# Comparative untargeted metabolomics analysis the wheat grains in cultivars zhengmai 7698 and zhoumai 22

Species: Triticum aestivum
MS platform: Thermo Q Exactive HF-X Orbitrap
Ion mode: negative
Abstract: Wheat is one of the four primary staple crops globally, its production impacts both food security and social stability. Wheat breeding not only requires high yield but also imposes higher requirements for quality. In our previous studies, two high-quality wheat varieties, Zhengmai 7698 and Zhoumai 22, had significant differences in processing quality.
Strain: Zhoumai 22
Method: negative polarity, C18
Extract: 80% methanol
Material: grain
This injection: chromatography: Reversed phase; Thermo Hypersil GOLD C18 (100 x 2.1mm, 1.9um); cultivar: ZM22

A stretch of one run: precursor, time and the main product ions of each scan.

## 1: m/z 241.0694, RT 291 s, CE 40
| m/z | rel. int. |
|---|---|
| 217.9762 | 15 |
| 217.9503 | 29 |
| 196.9838 | 46 |
| 173.0812 | 80 |
| 173.0447 | 31 |
| 158.9894 | 10 |
| 157.0117 | 14 |
| 154.9937 | 10 |
| 151.0504 | 100 |
| 150.9163 | 8 |
| 130.9935 | 23 |
| 125.0361 | 43 |
| 125.0252 | 14 |
| 110.9757 | 13 |
| 96.9599 | 15 |
| 92.9954 | 11 |
| 68.9949 | 16 |
| 59.0132 | 20 |

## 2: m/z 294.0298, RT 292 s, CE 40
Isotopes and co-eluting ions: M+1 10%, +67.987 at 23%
| m/z | rel. int. |
|---|---|
| 294.0301 | 100 |
| 276.2859 | 5 |
| 214.7964 | 59 |
| 193.0989 | 5 |
| 180.0667 | 7 |
| 173.9718 | 45 |
| 164.0710 | 41 |
| 147.0681 | 4 |
| 147.0443 | 29 |
| 130.0622 | 11 |
| 127.9653 | 34 |
| 98.0914 | 5 |
| 80.9438 | 4 |
| 72.0081 | 9 |

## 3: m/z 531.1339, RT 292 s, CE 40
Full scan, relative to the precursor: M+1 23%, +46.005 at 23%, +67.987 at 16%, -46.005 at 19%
| m/z | rel. int. |
|---|---|
| 463.1549 | 88 |
| 449.9188 | 33 |
| 300.9743 | 100 |
| 284.1542 | 34 |
| 158.9977 | 34 |
| 146.0488 | 33 |
| 101.0248 | 36 |
| 89.0235 | 46 |
| 71.0132 | 52 |
| 64.0202 | 31 |
| 59.0129 | 54 |

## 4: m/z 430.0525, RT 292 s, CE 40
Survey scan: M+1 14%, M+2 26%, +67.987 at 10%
| m/z | rel. int. |
|---|---|
| 430.0529 | 83 |
| 412.3075 | 19 |
| 372.0940 | 100 |
| 300.9817 | 24 |
| 294.0326 | 27 |
| 249.0618 | 90 |
| 214.2627 | 19 |
| 135.9241 | 15 |
| 122.0253 | 73 |
| 113.0244 | 29 |
| 75.0084 | 17 |
| 58.9281 | 15 |

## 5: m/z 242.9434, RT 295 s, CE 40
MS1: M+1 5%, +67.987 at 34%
| m/z | rel. int. |
|---|---|
| 214.8820 | 22 |
| 175.0626 | 8 |
| 174.9554 | 100 |
| 168.9797 | 2 |
| 149.8749 | 2 |
| 146.9603 | 74 |
| 131.0716 | 3 |
| 130.9938 | 2 |
| 128.9971 | 6 |
| 118.9651 | 14 |
| 55.0013 | 2 |

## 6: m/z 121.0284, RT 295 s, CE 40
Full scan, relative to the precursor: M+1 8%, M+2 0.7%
| m/z | rel. int. |
|---|---|
| 121.0285 | 100 |
| 108.5621 | 7 |
| 98.9758 | 6 |
| 62.4641 | 11 |
| 62.4611 | 8 |

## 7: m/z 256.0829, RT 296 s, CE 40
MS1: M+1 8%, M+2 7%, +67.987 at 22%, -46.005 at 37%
| m/z | rel. int. |
|---|---|
| 256.0831 | 100 |
| 217.0828 | 20 |
| 217.0380 | 15 |
| 212.0945 | 18 |
| 210.0785 | 12 |
| 204.0393 | 13 |
| 188.0943 | 26 |
| 150.0930 | 13 |
| 125.9125 | 9 |
| 105.1461 | 10 |
| 100.0397 | 14 |
| 98.0241 | 11 |
| 84.0451 | 12 |
| 82.0291 | 16 |

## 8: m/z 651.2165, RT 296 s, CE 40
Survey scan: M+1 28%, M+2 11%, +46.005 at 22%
| m/z | rel. int. |
|---|---|
| 651.2251 | 17 |
| 502.3964 | 7 |
| 403.1163 | 6 |
| 385.2865 | 6 |
| 354.1329 | 9 |
| 300.9734 | 19 |
| 216.2571 | 7 |
| 214.0322 | 13 |
| 214.0072 | 100 |
| 205.0527 | 12 |
| 175.0408 | 11 |
| 160.0173 | 15 |
| 154.1715 | 7 |
| 134.0375 | 11 |
| 59.0131 | 6 |

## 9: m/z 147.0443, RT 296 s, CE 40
| m/z | rel. int. |
|---|---|
| 118.9659 | 100 |
| 84.1628 | 46 |
| 69.2647 | 53 |
| 62.3780 | 57 |
| 60.0804 | 46 |
| 52.8169 | 48 |

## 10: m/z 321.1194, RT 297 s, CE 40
| m/z | rel. int. |
|---|---|
| 321.1193 | 100 |
| 317.0887 | 21 |
| 300.9427 | 20 |
| 238.8148 | 17 |
| 174.9573 | 59 |
| 165.0575 | 20 |
| 146.9613 | 44 |
| 141.0558 | 35 |
| 138.0553 | 20 |
| 113.0241 | 22 |
| 96.9597 | 55 |
| 93.0149 | 17 |
| 91.9951 | 17 |
| 89.0238 | 38 |
| 87.9929 | 19 |
| 85.0291 | 30 |
| 71.0130 | 34 |
| 59.0131 | 55 |

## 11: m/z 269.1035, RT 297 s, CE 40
| m/z | rel. int. |
|---|---|
| 269.1017 | 100 |
| 254.2832 | 9 |
| 217.7919 | 23 |
| 217.7654 | 45 |
| 208.9882 | 13 |
| 195.1054 | 28 |
| 185.0042 | 20 |
| 177.0910 | 45 |
| 164.9978 | 24 |
| 159.0816 | 21 |
| 151.0773 | 22 |
| 144.9910 | 13 |
| 144.0584 | 12 |
| 116.9959 | 17 |
| 97.0288 | 16 |
| 96.9595 | 10 |
| 66.0930 | 9 |

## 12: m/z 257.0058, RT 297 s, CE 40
| m/z | rel. int. |
|---|---|
| 257.0093 | 52 |
| 240.0293 | 20 |
| 228.9626 | 29 |
| 217.0414 | 49 |
| 213.0184 | 32 |
| 211.1108 | 22 |
| 210.9495 | 100 |
| 193.0115 | 34 |
| 189.0788 | 60 |
| 182.9564 | 44 |
| 173.0043 | 34 |
| 166.9607 | 31 |
| 152.9981 | 44 |
| 138.9655 | 28 |
| 132.9910 | 25 |
| 128.9972 | 21 |
| 92.9955 | 24 |
| 78.9992 | 21 |

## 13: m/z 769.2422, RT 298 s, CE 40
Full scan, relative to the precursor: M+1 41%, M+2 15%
| m/z | rel. int. |
|---|---|
| 710.1461 | 29 |
| 635.2165 | 16 |
| 625.2130 | 20 |
| 538.8268 | 18 |
| 431.1386 | 15 |
| 300.9930 | 100 |
| 128.0148 | 22 |
| 59.0130 | 26 |

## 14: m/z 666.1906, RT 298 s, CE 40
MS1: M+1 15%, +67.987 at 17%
| m/z | rel. int. |
|---|---|
| 465.1346 | 11 |
| 300.9748 | 30 |
| 282.9357 | 12 |
| 203.7664 | 10 |
| 162.0201 | 26 |
| 145.8340 | 11 |
| 134.0240 | 100 |
| 83.0981 | 11 |

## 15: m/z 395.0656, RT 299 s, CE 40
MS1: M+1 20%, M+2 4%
| m/z | rel. int. |
|---|---|
| 395.0656 | 100 |
| 301.0037 | 5 |
| 241.0022 | 17 |
| 225.0082 | 2 |
| 214.0277 | 11 |
| 214.0010 | 8 |
| 191.0841 | 4 |
| 168.9825 | 1 |
| 165.0575 | 2 |
| 138.9709 | 5 |
| 115.0757 | 1 |
| 96.9590 | 97 |
| 95.9516 | 3 |
| 89.0236 | 1 |
| 80.9646 | 1 |
| 79.9568 | 4 |
| 71.0132 | 3 |
| 59.0130 | 2 |

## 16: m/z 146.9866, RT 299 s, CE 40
| m/z | rel. int. |
|---|---|
| 123.8003 | 61 |
| 118.9660 | 100 |
| 117.6472 | 57 |
| 113.7753 | 55 |
| 62.4280 | 91 |

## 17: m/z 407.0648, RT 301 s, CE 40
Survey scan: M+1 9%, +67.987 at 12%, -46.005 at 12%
| m/z | rel. int. |
|---|---|
| 407.0650 | 100 |
| 364.0259 | 3 |
| 339.1217 | 3 |
| 300.9892 | 11 |
| 260.0752 | 7 |
| 242.0648 | 7 |
| 217.0643 | 3 |
| 177.0239 | 2 |
| 159.0564 | 2 |
| 157.0124 | 54 |
| 135.0305 | 33 |
| 135.0128 | 8 |
| 131.1313 | 2 |
| 86.9903 | 6 |
| 75.9776 | 2 |
| 74.9906 | 7 |
| 71.0129 | 2 |
| 59.0132 | 2 |

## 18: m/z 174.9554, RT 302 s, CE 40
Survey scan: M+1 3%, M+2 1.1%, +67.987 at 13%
| m/z | rel. int. |
|---|---|
| 174.9555 | 16 |
| 160.9762 | 3 |
| 146.9603 | 100 |
| 146.9318 | 1 |
| 129.0551 | 1 |
| 118.9652 | 30 |
| 115.0390 | 2 |
| 113.0597 | 3 |
| 59.0126 | 1 |

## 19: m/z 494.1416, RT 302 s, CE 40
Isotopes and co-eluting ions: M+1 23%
| m/z | rel. int. |
|---|---|
| 451.1348 | 100 |
| 433.1273 | 5 |
| 362.1282 | 8 |
| 361.8327 | 4 |
| 324.1031 | 5 |
| 322.0923 | 28 |
| 300.9850 | 15 |
| 278.1046 | 10 |
| 269.1057 | 4 |
| 213.9071 | 61 |
| 213.8868 | 4 |
| 169.0504 | 4 |
| 139.0044 | 4 |
| 110.0436 | 4 |
| 96.9593 | 5 |
| 95.9235 | 4 |
| 71.0133 | 4 |
| 59.0128 | 4 |

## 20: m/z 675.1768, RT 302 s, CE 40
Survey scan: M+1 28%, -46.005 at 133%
| m/z | rel. int. |
|---|---|
| 465.7306 | 10 |
| 350.5396 | 10 |
| 308.3333 | 9 |
| 300.9986 | 26 |
| 288.4239 | 10 |
| 215.7355 | 100 |
| 85.8031 | 9 |
| 64.2696 | 9 |
| 62.3942 | 10 |
| 58.4471 | 8 |
| 53.4697 | 8 |

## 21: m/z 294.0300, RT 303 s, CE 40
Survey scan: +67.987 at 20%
| m/z | rel. int. |
|---|---|
| 294.0302 | 100 |
| 217.7656 | 10 |
| 173.9717 | 41 |
| 164.0713 | 38 |
| 147.0444 | 25 |
| 127.9655 | 36 |
| 121.9988 | 4 |
| 107.0079 | 5 |
| 96.9593 | 11 |
| 85.9939 | 5 |
| 72.0081 | 7 |

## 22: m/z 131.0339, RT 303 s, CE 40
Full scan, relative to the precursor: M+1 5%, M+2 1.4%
| m/z | rel. int. |
|---|---|
| 116.9673 | 100 |
| 96.1455 | 91 |
| 75.0830 | 95 |
| 53.8499 | 100 |

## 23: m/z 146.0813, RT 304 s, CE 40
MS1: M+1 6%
| m/z | rel. int. |
|---|---|
| 111.5007 | 40 |
| 110.4949 | 44 |
| 89.9460 | 45 |
| 73.7686 | 43 |
| 62.4420 | 100 |
| 56.3958 | 41 |

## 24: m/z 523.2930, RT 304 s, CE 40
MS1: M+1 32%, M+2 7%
| m/z | rel. int. |
|---|---|
| 523.2925 | 100 |
| 399.2393 | 4 |
| 377.2557 | 3 |
| 373.2249 | 12 |
| 323.0974 | 4 |
| 300.9829 | 16 |
| 257.0810 | 3 |
| 242.0604 | 3 |
| 197.0455 | 5 |
| 162.0548 | 10 |
| 149.0600 | 17 |
| 145.0283 | 11 |
| 135.0443 | 14 |
| 134.0364 | 30 |
| 134.0240 | 8 |
| 101.0231 | 3 |
| 71.0127 | 4 |
| 59.0126 | 4 |

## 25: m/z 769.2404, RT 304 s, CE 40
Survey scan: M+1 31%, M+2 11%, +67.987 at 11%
| m/z | rel. int. |
|---|---|
| 607.4480 | 30 |
| 602.5620 | 35 |
| 545.0076 | 30 |
| 388.4258 | 33 |
| 315.1767 | 30 |
| 300.9973 | 100 |
| 290.1608 | 34 |
| 159.0314 | 33 |
| 153.0218 | 42 |
| 146.9281 | 35 |
| 126.0415 | 30 |
| 59.0131 | 31 |
| 57.9654 | 27 |

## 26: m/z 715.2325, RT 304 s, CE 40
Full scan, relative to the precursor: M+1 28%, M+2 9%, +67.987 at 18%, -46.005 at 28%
| m/z | rel. int. |
|---|---|
| 633.7393 | 12 |
| 300.9851 | 26 |
| 216.8143 | 100 |
| 208.1523 | 12 |
| 161.1897 | 12 |
| 140.9174 | 12 |
| 140.1768 | 11 |
| 120.8779 | 10 |
| 82.0178 | 11 |
| 67.0084 | 11 |
| 56.0353 | 10 |

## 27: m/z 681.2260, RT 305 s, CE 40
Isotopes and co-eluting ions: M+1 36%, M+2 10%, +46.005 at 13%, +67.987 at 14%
| m/z | rel. int. |
|---|---|
| 681.2275 | 65 |
| 595.1786 | 51 |
| 424.6758 | 50 |
| 409.2111 | 56 |
| 399.8942 | 50 |
| 301.0062 | 99 |
| 248.8821 | 53 |
| 223.0636 | 100 |
| 205.0533 | 72 |
| 190.0284 | 69 |
| 175.0403 | 52 |
| 164.0500 | 58 |
| 149.0244 | 83 |
| 110.0220 | 40 |
| 70.9300 | 45 |
| 61.9897 | 40 |
| 60.0664 | 42 |

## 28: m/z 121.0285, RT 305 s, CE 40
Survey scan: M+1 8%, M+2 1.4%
| m/z | rel. int. |
|---|---|
| 121.0284 | 100 |
| 75.9677 | 5 |

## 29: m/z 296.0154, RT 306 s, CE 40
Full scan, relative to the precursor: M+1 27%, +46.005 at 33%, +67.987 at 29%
| m/z | rel. int. |
|---|---|
| 296.0154 | 12 |
| 260.0587 | 3 |
| 254.0051 | 10 |
| 252.0287 | 3 |
| 228.1451 | 3 |
| 228.0276 | 18 |
| 214.0141 | 23 |
| 213.9882 | 7 |
| 210.0169 | 27 |
| 186.0177 | 2 |
| 184.0393 | 2 |
| 164.0727 | 2 |
| 146.0239 | 100 |
| 144.0462 | 4 |
| 118.0286 | 8 |
| 110.0240 | 2 |
| 94.8594 | 2 |
| 59.0131 | 2 |

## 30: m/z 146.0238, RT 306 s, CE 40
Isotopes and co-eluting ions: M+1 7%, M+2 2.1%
| m/z | rel. int. |
|---|---|
| 129.7835 | 85 |
| 87.9415 | 94 |
| 62.3691 | 100 |
